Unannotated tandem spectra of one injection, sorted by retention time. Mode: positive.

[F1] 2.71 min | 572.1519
**Strong, over 40%** 152.0556
**Medium, 10 to 40%** 81.0318; 86.0644; 126.0492; 153.0619; 171.0733; 188.0718; 189.0828; 195.0793; 204.1419; 218.0965; 254.1512; 318.1460; 539.1572

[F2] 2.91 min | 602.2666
**Strong, over 40%** 358.1982
**Medium, 10 to 40%** 167.0975; 173.0928; 189.0896; 195.0762; 211.1430; 212.1078; 325.1543; 342.1247; 342.1523; 358.2430; 359.2009; 395.7024; 481.0259

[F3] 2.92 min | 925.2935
**Strong, over 40%** 922.0099
**Medium, 10 to 40%** 160.0705; 265.9142; 280.9778; 328.1065; 451.1263; 457.1561; 568.1694; 586.2018; 754.3695; 922.3876; 922.9998; 923.1544; 925.2859

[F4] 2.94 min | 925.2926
**Strong, over 40%** 922.0096; 923.0186
**Medium, 10 to 40%** 111.0451; 207.9393; 217.1225; 241.0797; 343.9245; 455.2481; 473.9846; 543.2303; 603.2712; 692.1456; 860.4236; 885.3068

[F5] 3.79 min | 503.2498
**Strong, over 40%** 229.1544
**Medium, 10 to 40%** 109.1055; 136.0727; 193.0132; 229.1910; 272.1482; 284.9067; 285.1383; 289.1163; 308.1414; 311.1357; 401.8513; 402.9599; 498.2816

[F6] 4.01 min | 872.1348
**Strong, over 40%** 872.1364
**Medium, 10 to 40%** 189.1227; 440.4749; 559.7469; 576.7486; 628.6169; 739.3174; 744.3419; 773.5126; 808.4807; 852.8614; 863.5298; 865.5346; 870.4014

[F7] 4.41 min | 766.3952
**Strong, over 40%** 302.1519
**Medium, 10 to 40%** 226.1603; 229.1593; 240.1391; 254.1466; 303.1550; 304.7622; 365.1801; 366.1821; 444.9283; 555.2825; 556.2880; 577.3776; 730.2256

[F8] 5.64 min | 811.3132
**Strong, over 40%** 425.1370
**Medium, 10 to 40%** 184.0723; 426.1439
**Weak, up to 10%** 115.0333; 196.9745; 204.0565; 206.9174; 232.0638; 296.9053; 386.9769; 395.9717; 409.1610; 411.1700; 663.7377

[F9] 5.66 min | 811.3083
**Strong, over 40%** 425.1353
**Medium, 10 to 40%** 426.1406; 427.1375
**Weak, up to 10%** 86.0956; 131.0805; 134.9943; 162.0535; 198.9743; 326.8019; 425.1924; 426.1923; 427.2047; 428.1331; 605.1653

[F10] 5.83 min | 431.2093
**Strong, over 40%** 133.0643
**Medium, 10 to 40%** 105.0702; 113.0590; 126.0589; 141.0167; 154.1261; 163.1613; 191.0301; 270.9562; 278.9294; 287.1225; 346.2254; 347.0582; 373.1656

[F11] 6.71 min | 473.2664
**Strong, over 40%** 433.2303
**Medium, 10 to 40%** 415.2192; 434.2336
**Weak, up to 10%** 132.1065; 145.9921; 210.0485; 219.2100; 313.2710; 332.2540; 378.9240; 404.0817; 423.1626; 433.2953; 470.3423

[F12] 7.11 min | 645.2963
**Strong, over 40%** 465.2356
**Medium, 10 to 40%** 77.8741; 136.0053; 150.9171; 162.0482; 206.0087; 242.2816; 286.9890; 316.1838; 370.8031; 452.8080; 466.2324; 492.2470; 645.2943

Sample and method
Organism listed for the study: Homo sapiens
Acquired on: maXis
Study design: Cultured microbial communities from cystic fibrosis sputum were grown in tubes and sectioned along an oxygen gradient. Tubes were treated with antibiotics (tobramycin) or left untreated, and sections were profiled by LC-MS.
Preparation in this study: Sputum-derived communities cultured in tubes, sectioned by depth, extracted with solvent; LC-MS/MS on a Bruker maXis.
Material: sputum culture section
Treatment: tobramycin
Data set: 3D WinCF Tubes
